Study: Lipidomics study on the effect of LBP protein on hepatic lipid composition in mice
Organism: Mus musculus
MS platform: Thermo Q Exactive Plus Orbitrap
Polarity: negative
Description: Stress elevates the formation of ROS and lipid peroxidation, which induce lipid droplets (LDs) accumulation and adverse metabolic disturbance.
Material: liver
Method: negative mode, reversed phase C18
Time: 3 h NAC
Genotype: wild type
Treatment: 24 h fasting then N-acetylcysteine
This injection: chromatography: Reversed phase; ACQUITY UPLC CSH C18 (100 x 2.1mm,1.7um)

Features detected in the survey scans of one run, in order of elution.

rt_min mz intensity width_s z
8.52 835.5342 1.5e7 8 1
8.52 585.3296 5.4e6 7 1
8.52 790.5393 5.3e6 7 1
8.52 712.4930 2.1e6 7 1
8.54 834.5293 1.3e7 29 -
8.54 732.4982 1.4e6 5 1
8.54 818.5345 1.1e6 9 1
8.56 776.5455 1.5e7 13 1
8.56 821.5346 6.2e6 5 1
8.56 902.5929 2.6e6 5 1
8.56 773.5817 1.8e6 5 1
8.58 231.9314 2.8e6 8 -
8.58 953.5374 1.1e6 5 1
8.61 885.5501 3.9e8 7 1
8.61 221.3875 4.5e6 7 2
8.61 1667.1120 4.5e6 7 1
8.61 221.6384 2.4e6 7 -
8.61 221.3945 1.9e6 7 -
8.61 221.6452 1.0e6 8 -
8.63 826.5611 2.4e8 7 1
8.63 1608.1216 3.5e6 7 1
8.63 206.6402 2.6e6 7 2
8.63 1649.0662 2.3e6 5 1
8.63 766.5425 1.9e6 7 1
8.63 206.6464 1.3e6 7 -
8.63 206.8909 1.3e6 7 -
8.65 762.5084 2.8e8 8 1
8.65 911.5664 9.8e6 7 1
8.65 1544.0697 7.0e6 7 1
8.65 1526.0232 3.7e6 5 1
8.65 301.2234 1.4e6 8 -
8.65 830.4971 1.0e6 9 1
8.70 721.5029 3.0e6 7 1
8.70 746.5139 2.3e6 5 -
8.72 852.5763 6.7e7 8 1
8.72 1570.0848 1.8e6 8 1
8.72 864.5763 1.5e6 4 -
8.72 1552.0387 1.4e6 7 1
8.74 788.5241 2.2e8 7 1
8.74 1596.0999 2.0e6 5 1
